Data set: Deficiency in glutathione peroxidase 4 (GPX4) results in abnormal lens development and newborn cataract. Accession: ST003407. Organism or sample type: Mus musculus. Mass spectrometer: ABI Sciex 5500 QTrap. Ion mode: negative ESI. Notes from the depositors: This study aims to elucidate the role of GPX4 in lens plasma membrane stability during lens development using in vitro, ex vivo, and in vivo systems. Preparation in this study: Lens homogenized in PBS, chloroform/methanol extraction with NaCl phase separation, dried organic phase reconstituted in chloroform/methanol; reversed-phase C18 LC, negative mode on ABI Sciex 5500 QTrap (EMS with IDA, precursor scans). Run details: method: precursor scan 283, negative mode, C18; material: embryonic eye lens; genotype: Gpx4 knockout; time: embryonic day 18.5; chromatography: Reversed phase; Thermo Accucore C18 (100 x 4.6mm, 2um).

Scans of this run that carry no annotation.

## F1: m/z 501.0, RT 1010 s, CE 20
mass=297.2, relInt=11;
mass=307.1, relInt=13;
mass=311.0, relInt=9;
mass=317.0, relInt=53;
mass=319.0, relInt=10;
mass=321.0, relInt=9;
mass=329.0, relInt=13;
mass=331.0, relInt=10;
mass=333.0, relInt=18;
mass=335.0, relInt=11;
mass=337.0, relInt=27;
mass=339.0, relInt=10;
mass=341.0, relInt=19;
mass=353.0, relInt=13;
mass=355.0, relInt=10;
mass=357.0, relInt=45;
mass=361.0, relInt=10;
mass=375.0, relInt=10;
mass=376.9, relInt=22;
mass=381.0, relInt=21;
mass=397.0, relInt=14;
mass=401.0, relInt=20;
mass=417.0, relInt=11;
mass=421.0, relInt=33;
mass=440.9, relInt=54;
mass=460.9, relInt=40;
mass=480.9, relInt=43;
mass=500.9, relInt=100

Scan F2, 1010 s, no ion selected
mass=410.9, relInt=75;
mass=427.8, relInt=88;
mass=470.6, relInt=44;
mass=767.5, relInt=50;
mass=835.0, relInt=100

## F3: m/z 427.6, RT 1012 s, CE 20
mass=213.0, relInt=5;
mass=241.0, relInt=4;
mass=276.0, relInt=5;
mass=284.0, relInt=5;
mass=300.0, relInt=7;
mass=302.1, relInt=7;
mass=304.0, relInt=11;
mass=308.1, relInt=9;
mass=319.2, relInt=5;
mass=320.0, relInt=9;
mass=321.0, relInt=5;
mass=322.0, relInt=8;
mass=324.0, relInt=10;
mass=326.9, relInt=6;
mass=328.0, relInt=18;
mass=339.0, relInt=5;
mass=342.0, relInt=7;
mass=344.0, relInt=4;
mass=346.9, relInt=6;
mass=348.0, relInt=22;
mass=360.0, relInt=11;
mass=364.0, relInt=7;
mass=368.0, relInt=33;
mass=381.3, relInt=8;
mass=388.0, relInt=31;
mass=407.9, relInt=36;
mass=408.5, relInt=6;
mass=427.9, relInt=100

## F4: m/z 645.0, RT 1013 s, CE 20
mass=305.1, relInt=16;
mass=343.0, relInt=16;
mass=355.0, relInt=23;
mass=370.9, relInt=16;
mass=381.0, relInt=16;
mass=395.0, relInt=20;
mass=412.9, relInt=15;
mass=415.0, relInt=22;
mass=417.0, relInt=21;
mass=418.9, relInt=17;
mass=420.9, relInt=22;
mass=440.9, relInt=16;
mass=460.9, relInt=20;
mass=477.0, relInt=16;
mass=481.0, relInt=36;
mass=485.0, relInt=22;
mass=497.0, relInt=15;
mass=499.0, relInt=14;
mass=501.0, relInt=21;
mass=504.9, relInt=14;
mass=524.9, relInt=33;
mass=544.9, relInt=26;
mass=564.9, relInt=46;
mass=576.9, relInt=16;
mass=584.9, relInt=38;
mass=604.9, relInt=39;
mass=625.0, relInt=53;
mass=644.9, relInt=100

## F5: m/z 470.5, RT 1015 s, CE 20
mass=251.1, relInt=13;
mass=259.0, relInt=15;
mass=299.0, relInt=35;
mass=300.9, relInt=15;
mass=307.0, relInt=57;
mass=315.0, relInt=18;
mass=317.0, relInt=31;
mass=321.0, relInt=20;
mass=323.1, relInt=13;
mass=327.0, relInt=38;
mass=342.9, relInt=39;
mass=345.0, relInt=35;
mass=347.0, relInt=31;
mass=351.0, relInt=32;
mass=363.0, relInt=30;
mass=365.0, relInt=28;
mass=367.0, relInt=48;
mass=371.0, relInt=35;
mass=382.9, relInt=14;
mass=384.9, relInt=23;
mass=387.0, relInt=16;
mass=391.0, relInt=70;
mass=403.0, relInt=20;
mass=410.9, relInt=70;
mass=425.1, relInt=14;
mass=430.9, relInt=100;
mass=450.9, relInt=94;
mass=470.2, relInt=59

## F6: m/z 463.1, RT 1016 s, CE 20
mass=283.4, relInt=4;
mass=299.0, relInt=21;
mass=305.0, relInt=4;
mass=311.0, relInt=8;
mass=315.0, relInt=11;
mass=316.9, relInt=8;
mass=319.0, relInt=23;
mass=321.0, relInt=5;
mass=322.9, relInt=10;
mass=335.0, relInt=11;
mass=337.1, relInt=4;
mass=339.0, relInt=16;
mass=343.0, relInt=9;
mass=345.0, relInt=5;
mass=354.9, relInt=9;
mass=356.9, relInt=8;
mass=359.0, relInt=19;
mass=363.0, relInt=18;
mass=371.0, relInt=4;
mass=375.0, relInt=6;
mass=379.0, relInt=8;
mass=382.9, relInt=23;
mass=395.0, relInt=7;
mass=397.0, relInt=4;
mass=403.0, relInt=33;
mass=422.9, relInt=32;
mass=442.9, relInt=26;
mass=462.9, relInt=100

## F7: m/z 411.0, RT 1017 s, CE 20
mass=131.1, relInt=4;
mass=133.2, relInt=4;
mass=179.1, relInt=4;
mass=211.1, relInt=4;
mass=239.1, relInt=6;
mass=243.0, relInt=4;
mass=249.0, relInt=5;
mass=263.0, relInt=4;
mass=267.0, relInt=4;
mass=281.0, relInt=4;
mass=291.0, relInt=4;
mass=299.0, relInt=5;
mass=302.9, relInt=4;
mass=303.2, relInt=5;
mass=305.0, relInt=9;
mass=307.0, relInt=16;
mass=311.0, relInt=5;
mass=323.1, relInt=5;
mass=327.0, relInt=7;
mass=331.0, relInt=26;
mass=343.0, relInt=13;
mass=347.0, relInt=6;
mass=351.0, relInt=26;
mass=367.2, relInt=4;
mass=371.0, relInt=30;
mass=390.9, relInt=23;
mass=391.4, relInt=4;
mass=410.9, relInt=100

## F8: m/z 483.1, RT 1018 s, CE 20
mass=125.1, relInt=10;
mass=231.1, relInt=13;
mass=299.0, relInt=29;
mass=301.0, relInt=9;
mass=311.0, relInt=19;
mass=316.9, relInt=26;
mass=319.0, relInt=51;
mass=332.0, relInt=10;
mass=334.9, relInt=14;
mass=339.0, relInt=40;
mass=343.0, relInt=10;
mass=351.1, relInt=9;
mass=355.0, relInt=17;
mass=356.9, relInt=19;
mass=359.0, relInt=43;
mass=363.0, relInt=17;
mass=376.9, relInt=35;
mass=378.9, relInt=17;
mass=382.9, relInt=16;
mass=396.8, relInt=10;
mass=402.9, relInt=37;
mass=419.0, relInt=45;
mass=422.9, relInt=39;
mass=437.0, relInt=11;
mass=442.9, relInt=34;
mass=462.9, relInt=27;
mass=482.9, relInt=100;
mass=483.4, relInt=11

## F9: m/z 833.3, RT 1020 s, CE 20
mass=281.2, relInt=14;
mass=282.2, relInt=18;
mass=283.3, relInt=35;
mass=284.3, relInt=20;
mass=309.2, relInt=87;
mass=310.3, relInt=29;
mass=381.4, relInt=15;
mass=401.2, relInt=8;
mass=419.3, relInt=15;
mass=420.3, relInt=15;
mass=440.1, relInt=26;
mass=442.9, relInt=15;
mass=446.9, relInt=10;
mass=453.0, relInt=10;
mass=510.9, relInt=13;
mass=520.9, relInt=15;
mass=576.9, relInt=17;
mass=587.0, relInt=10;
mass=588.9, relInt=15;
mass=592.9, relInt=9;
mass=608.8, relInt=13;
mass=632.9, relInt=10;
mass=665.0, relInt=11;
mass=668.8, relInt=12;
mass=732.9, relInt=13;
mass=773.5, relInt=100;
mass=793.2, relInt=22;
mass=833.4, relInt=13

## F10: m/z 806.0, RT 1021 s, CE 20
mass=255.2, relInt=45;
mass=283.3, relInt=86;
mass=297.2, relInt=11;
mass=304.0, relInt=12;
mass=312.0, relInt=11;
mass=369.9, relInt=12;
mass=378.0, relInt=12;
mass=378.9, relInt=21;
mass=391.2, relInt=67;
mass=409.2, relInt=58;
mass=413.9, relInt=12;
mass=416.4, relInt=14;
mass=417.9, relInt=14;
mass=438.9, relInt=14;
mass=447.9, relInt=14;
mass=474.0, relInt=36;
mass=495.9, relInt=19;
mass=508.2, relInt=45;
mass=572.9, relInt=16;
mass=576.0, relInt=19;
mass=596.0, relInt=37;
mass=596.9, relInt=11;
mass=642.0, relInt=41;
mass=665.9, relInt=33;
mass=722.0, relInt=26;
mass=745.4, relInt=42;
mass=746.4, relInt=100;
mass=806.1, relInt=15

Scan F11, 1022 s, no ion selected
mass=425.3, relInt=5;
mass=745.1, relInt=20;
mass=789.2, relInt=100;
mass=811.1, relInt=9;
mass=835.1, relInt=25

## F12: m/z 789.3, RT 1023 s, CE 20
mass=153.0, relInt=11;
mass=153.3, relInt=4;
mass=283.3, relInt=35;
mass=284.2, relInt=11;
mass=417.1, relInt=5;
mass=418.1, relInt=21;
mass=419.2, relInt=77;
mass=420.2, relInt=100;
mass=435.2, relInt=9;
mass=436.2, relInt=7;
mass=437.2, relInt=61;
mass=438.2, relInt=47;
mass=701.3, relInt=6;
mass=702.4, relInt=64

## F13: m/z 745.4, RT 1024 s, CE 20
mass=281.2, relInt=54;
mass=282.3, relInt=47;
mass=283.2, relInt=15;
mass=284.3, relInt=16;
mass=310.9, relInt=18;
mass=321.0, relInt=14;
mass=365.0, relInt=50;
mass=375.2, relInt=100;
mass=376.2, relInt=68;
mass=389.0, relInt=31;
mass=391.1, relInt=18;
mass=393.0, relInt=17;
mass=393.2, relInt=21;
mass=394.3, relInt=14;
mass=403.3, relInt=40;
mass=405.1, relInt=14;
mass=433.0, relInt=20;
mass=435.2, relInt=17;
mass=436.9, relInt=15;
mass=466.9, relInt=26;
mass=477.0, relInt=29;
mass=477.9, relInt=23;
mass=493.0, relInt=17;
mass=496.9, relInt=32;
mass=523.0, relInt=23;
mass=537.0, relInt=24;
mass=576.9, relInt=26;
mass=745.3, relInt=30

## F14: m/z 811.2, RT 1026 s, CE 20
mass=153.0, relInt=14;
mass=283.3, relInt=13;
mass=303.2, relInt=33;
mass=304.3, relInt=29;
mass=306.0, relInt=6;
mass=328.9, relInt=10;
mass=349.1, relInt=6;
mass=371.1, relInt=6;
mass=409.1, relInt=12;
mass=410.9, relInt=11;
mass=419.2, relInt=100;
mass=420.2, relInt=32;
mass=420.8, relInt=14;
mass=437.2, relInt=65;
mass=438.2, relInt=27;
mass=438.5, relInt=6;
mass=439.1, relInt=7;
mass=440.1, relInt=7;
mass=460.9, relInt=8;
mass=473.0, relInt=11;
mass=503.0, relInt=11;
mass=519.0, relInt=15;
mass=523.1, relInt=11;
mass=546.9, relInt=9;
mass=640.9, relInt=8;
mass=724.3, relInt=71;
mass=729.1, relInt=6;
mass=811.3, relInt=14

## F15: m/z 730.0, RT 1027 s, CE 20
mass=320.0, relInt=25;
mass=325.0, relInt=18;
mass=384.0, relInt=19;
mass=412.0, relInt=21;
mass=414.0, relInt=25;
mass=420.8, relInt=14;
mass=467.0, relInt=25;
mass=477.9, relInt=21;
mass=482.0, relInt=46;
mass=494.0, relInt=18;
mass=497.9, relInt=21;
mass=501.8, relInt=32;
mass=502.7, relInt=100;
mass=504.7, relInt=35;
mass=574.0, relInt=32;
mass=589.9, relInt=17;
mass=607.7, relInt=27;
mass=624.5, relInt=25;
mass=627.8, relInt=25;
mass=646.0, relInt=36;
mass=669.6, relInt=29;
mass=671.6, relInt=50;
mass=673.7, relInt=21;
mass=689.9, relInt=21;
mass=709.5, relInt=58;
mass=710.1, relInt=19;
mass=711.7, relInt=29;
mass=729.8, relInt=73

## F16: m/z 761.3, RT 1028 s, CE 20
mass=153.0, relInt=10;
mass=153.3, relInt=12;
mass=255.2, relInt=31;
mass=256.2, relInt=10;
mass=282.2, relInt=7;
mass=283.2, relInt=8;
mass=389.1, relInt=20;
mass=391.2, relInt=56;
mass=392.2, relInt=49;
mass=407.3, relInt=9;
mass=408.3, relInt=5;
mass=409.2, relInt=70;
mass=410.2, relInt=54;
mass=417.2, relInt=5;
mass=418.2, relInt=5;
mass=419.2, relInt=25;
mass=419.9, relInt=6;
mass=420.2, relInt=11;
mass=435.2, relInt=13;
mass=436.1, relInt=4;
mass=437.2, relInt=18;
mass=438.2, relInt=23;
mass=463.0, relInt=9;
mass=517.0, relInt=10;
mass=553.1, relInt=9;
mass=665.6, relInt=5;
mass=674.3, relInt=100;
mass=723.5, relInt=6

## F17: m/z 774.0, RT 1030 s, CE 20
mass=153.0, relInt=60;
mass=310.0, relInt=31;
mass=322.0, relInt=35;
mass=329.1, relInt=35;
mass=347.0, relInt=75;
mass=351.0, relInt=27;
mass=358.0, relInt=31;
mass=369.0, relInt=38;
mass=370.9, relInt=65;
mass=391.9, relInt=38;
mass=409.2, relInt=38;
mass=426.0, relInt=40;
mass=440.1, relInt=33;
mass=456.9, relInt=42;
mass=461.9, relInt=100;
mass=468.0, relInt=38;
mass=500.1, relInt=44;
mass=523.9, relInt=54;
mass=546.0, relInt=42;
mass=551.8, relInt=25;
mass=575.9, relInt=62;
mass=630.0, relInt=58;
mass=733.5, relInt=35;
mass=735.5, relInt=62;
mass=735.7, relInt=38;
mass=736.5, relInt=46;
mass=756.5, relInt=50;
mass=773.9, relInt=38

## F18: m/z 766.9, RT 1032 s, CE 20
mass=299.1, relInt=30;
mass=303.2, relInt=82;
mass=307.0, relInt=30;
mass=351.0, relInt=31;
mass=375.0, relInt=27;
mass=386.9, relInt=37;
mass=395.1, relInt=27;
mass=410.9, relInt=39;
mass=414.9, relInt=31;
mass=418.9, relInt=54;
mass=420.9, relInt=30;
mass=429.0, relInt=24;
mass=435.0, relInt=24;
mass=454.9, relInt=34;
mass=463.0, relInt=29;
mass=468.9, relInt=23;
mass=478.9, relInt=30;
mass=496.9, relInt=48;
mass=604.6, relInt=31;
mass=668.6, relInt=27;
mass=679.1, relInt=100;
mass=728.5, relInt=35;
mass=730.5, relInt=26;
mass=746.5, relInt=35;
mass=746.8, relInt=38;
mass=748.6, relInt=27;
mass=749.0, relInt=38;
mass=766.8, relInt=27

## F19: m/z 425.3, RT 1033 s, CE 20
mass=121.1, relInt=18;
mass=165.1, relInt=9;
mass=167.1, relInt=25;
mass=193.0, relInt=18;
mass=209.1, relInt=12;
mass=213.1, relInt=13;
mass=217.0, relInt=10;
mass=237.0, relInt=13;
mass=257.0, relInt=13;
mass=276.9, relInt=10;
mass=281.0, relInt=10;
mass=301.0, relInt=32;
mass=315.0, relInt=9;
mass=317.0, relInt=15;
mass=321.0, relInt=28;
mass=323.0, relInt=10;
mass=325.0, relInt=12;
mass=341.0, relInt=14;
mass=345.0, relInt=23;
mass=356.9, relInt=15;
mass=361.0, relInt=19;
mass=365.0, relInt=25;
mass=384.9, relInt=36;
mass=405.0, relInt=61;
mass=405.8, relInt=35;
mass=406.9, relInt=18;
mass=407.9, relInt=16;
mass=425.0, relInt=100

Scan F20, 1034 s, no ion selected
mass=560.7, relInt=100

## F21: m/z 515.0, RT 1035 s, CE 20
mass=331.0, relInt=15;
mass=350.9, relInt=6;
mass=363.0, relInt=5;
mass=365.0, relInt=6;
mass=370.9, relInt=12;
mass=414.9, relInt=4;
mass=474.9, relInt=13;
mass=494.9, relInt=4;
mass=496.7, relInt=100;
mass=514.8, relInt=5;
mass=514.9, relInt=8

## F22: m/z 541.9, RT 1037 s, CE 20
mass=147.9, relInt=23;
mass=245.0, relInt=23;
mass=301.9, relInt=27;
mass=305.1, relInt=32;
mass=307.1, relInt=34;
mass=330.1, relInt=58;
mass=331.0, relInt=30;
mass=334.0, relInt=30;
mass=335.0, relInt=27;
mass=338.0, relInt=48;
mass=349.0, relInt=20;
mass=354.0, relInt=34;
mass=358.0, relInt=21;
mass=384.9, relInt=34;
mass=389.9, relInt=30;
mass=402.0, relInt=30;
mass=412.1, relInt=30;
mass=420.9, relInt=30;
mass=428.0, relInt=56;
mass=438.1, relInt=23;
mass=441.9, relInt=24;
mass=461.9, relInt=42;
mass=478.0, relInt=49;
mass=495.7, relInt=38;
mass=521.9, relInt=61;
mass=523.7, relInt=48;
mass=541.8, relInt=100;
mass=542.0, relInt=59

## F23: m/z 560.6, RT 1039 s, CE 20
mass=299.0, relInt=15;
mass=301.0, relInt=16;
mass=307.0, relInt=14;
mass=327.0, relInt=15;
mass=329.0, relInt=16;
mass=331.0, relInt=17;
mass=337.0, relInt=29;
mass=349.1, relInt=23;
mass=351.0, relInt=12;
mass=353.0, relInt=23;
mass=355.0, relInt=15;
mass=356.9, relInt=15;
mass=361.0, relInt=17;
mass=369.0, relInt=16;
mass=377.0, relInt=14;
mass=379.0, relInt=15;
mass=396.9, relInt=40;
mass=415.0, relInt=15;
mass=416.9, relInt=21;
mass=436.9, relInt=21;
mass=460.9, relInt=18;
mass=496.8, relInt=23;
mass=514.7, relInt=22;
mass=520.9, relInt=17;
mass=524.7, relInt=12;
mass=540.9, relInt=22;
mass=542.8, relInt=16;
mass=560.9, relInt=100

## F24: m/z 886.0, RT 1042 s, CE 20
mass=306.9, relInt=7;
mass=312.0, relInt=29;
mass=333.0, relInt=10;
mass=344.0, relInt=17;
mass=354.0, relInt=10;
mass=395.2, relInt=24;
mass=407.9, relInt=38;
mass=416.9, relInt=14;
mass=459.9, relInt=21;
mass=470.0, relInt=14;
mass=507.9, relInt=24;
mass=511.9, relInt=7;
mass=519.9, relInt=10;
mass=576.0, relInt=100;
mass=599.9, relInt=10;
mass=647.9, relInt=19;
mass=709.8, relInt=14;
mass=713.9, relInt=33;
mass=741.8, relInt=17;
mass=785.9, relInt=5

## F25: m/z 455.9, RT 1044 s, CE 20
mass=159.0, relInt=8;
mass=179.0, relInt=11;
mass=181.0, relInt=9;
mass=197.2, relInt=21;
mass=199.0, relInt=7;
mass=210.1, relInt=4;
mass=219.0, relInt=14;
mass=236.0, relInt=3;
mass=283.0, relInt=19;
mass=312.1, relInt=24;
mass=332.0, relInt=37;
mass=335.9, relInt=14;
mass=352.0, relInt=31;
mass=369.8, relInt=9;
mass=371.9, relInt=3;
mass=374.1, relInt=35;
mass=375.9, relInt=5;
mass=392.0, relInt=37;
mass=395.9, relInt=8;
mass=408.0, relInt=7;
mass=411.9, relInt=40;
mass=415.9, relInt=50;
mass=435.9, relInt=42;
mass=437.7, relInt=14;
mass=437.9, relInt=6;
mass=455.9, relInt=100

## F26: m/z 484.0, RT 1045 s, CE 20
mass=291.1, relInt=7;
mass=300.1, relInt=23;
mass=300.9, relInt=8;
mass=302.0, relInt=23;
mass=311.0, relInt=13;
mass=318.0, relInt=10;
mass=320.0, relInt=28;
mass=321.9, relInt=11;
mass=324.0, relInt=10;
mass=330.1, relInt=12;
mass=338.0, relInt=12;
mass=340.0, relInt=22;
mass=342.0, relInt=8;
mass=342.9, relInt=13;
mass=356.0, relInt=8;
mass=360.0, relInt=18;
mass=360.5, relInt=15;
mass=368.0, relInt=7;
mass=383.9, relInt=16;
mass=394.0, relInt=11;
mass=400.0, relInt=9;
mass=403.9, relInt=13;
mass=419.9, relInt=18;
mass=424.0, relInt=19;
mass=437.7, relInt=15;
mass=443.9, relInt=17;
mass=464.0, relInt=30;
mass=483.9, relInt=100

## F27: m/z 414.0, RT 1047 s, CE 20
mass=131.0, relInt=11;
mass=137.0, relInt=4;
mass=157.0, relInt=18;
mass=158.9, relInt=8;
mass=161.1, relInt=3;
mass=177.1, relInt=9;
mass=179.1, relInt=18;
mass=201.0, relInt=3;
mass=205.1, relInt=3;
mass=227.0, relInt=7;
mass=233.9, relInt=3;
mass=240.9, relInt=7;
mass=243.9, relInt=4;
mass=284.0, relInt=4;
mass=310.0, relInt=4;
mass=318.1, relInt=3;
mass=330.1, relInt=5;
mass=334.0, relInt=6;
mass=345.0, relInt=6;
mass=346.0, relInt=8;
mass=346.1, relInt=4;
mass=350.0, relInt=11;
mass=353.9, relInt=21;
mass=368.5, relInt=3;
mass=374.0, relInt=17;
mass=394.0, relInt=12;
mass=395.9, relInt=24;
mass=413.9, relInt=100

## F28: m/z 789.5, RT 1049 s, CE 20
mass=153.1, relInt=17;
mass=283.3, relInt=10;
mass=284.3, relInt=20;
mass=377.0, relInt=12;
mass=417.1, relInt=19;
mass=418.2, relInt=9;
mass=419.2, relInt=49;
mass=419.4, relInt=13;
mass=420.2, relInt=50;
mass=420.9, relInt=8;
mass=435.2, relInt=35;
mass=437.2, relInt=100;
mass=438.2, relInt=55;
mass=438.4, relInt=8;
mass=546.9, relInt=7;
mass=674.9, relInt=21;
mass=702.4, relInt=79;
mass=789.4, relInt=24

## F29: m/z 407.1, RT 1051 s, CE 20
mass=109.1, relInt=3;
mass=193.6, relInt=3;
mass=215.0, relInt=5;
mass=233.0, relInt=3;
mass=235.0, relInt=6;
mass=252.9, relInt=3;
mass=255.1, relInt=5;
mass=274.9, relInt=32;
mass=277.0, relInt=3;
mass=282.9, relInt=9;
mass=292.9, relInt=54;
mass=301.0, relInt=3;
mass=303.0, relInt=9;
mass=307.0, relInt=4;
mass=310.9, relInt=60;
mass=320.9, relInt=4;
mass=322.9, relInt=5;
mass=326.9, relInt=8;
mass=341.0, relInt=7;
mass=343.0, relInt=8;
mass=347.0, relInt=11;
mass=359.1, relInt=3;
mass=362.9, relInt=9;
mass=367.0, relInt=26;
mass=370.8, relInt=8;
mass=386.9, relInt=22;
mass=388.9, relInt=10;
mass=406.9, relInt=100

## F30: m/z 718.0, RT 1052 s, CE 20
mass=313.3, relInt=35;
mass=315.0, relInt=60;
mass=331.0, relInt=15;
mass=371.0, relInt=27;
mass=381.0, relInt=43;
mass=391.9, relInt=35;
mass=397.0, relInt=27;
mass=407.0, relInt=17;
mass=425.0, relInt=45;
mass=427.9, relInt=28;
mass=429.9, relInt=15;
mass=431.9, relInt=30;
mass=444.0, relInt=20;
mass=453.9, relInt=23;
mass=476.0, relInt=20;
mass=479.9, relInt=25;
mass=488.1, relInt=25;
mass=493.9, relInt=70;
mass=568.0, relInt=23;
mass=574.0, relInt=40;
mass=631.5, relInt=20;
mass=637.9, relInt=57;
mass=641.9, relInt=17;
mass=657.9, relInt=68;
mass=671.7, relInt=15;
mass=697.9, relInt=25;
mass=700.0, relInt=47;
mass=717.9, relInt=100
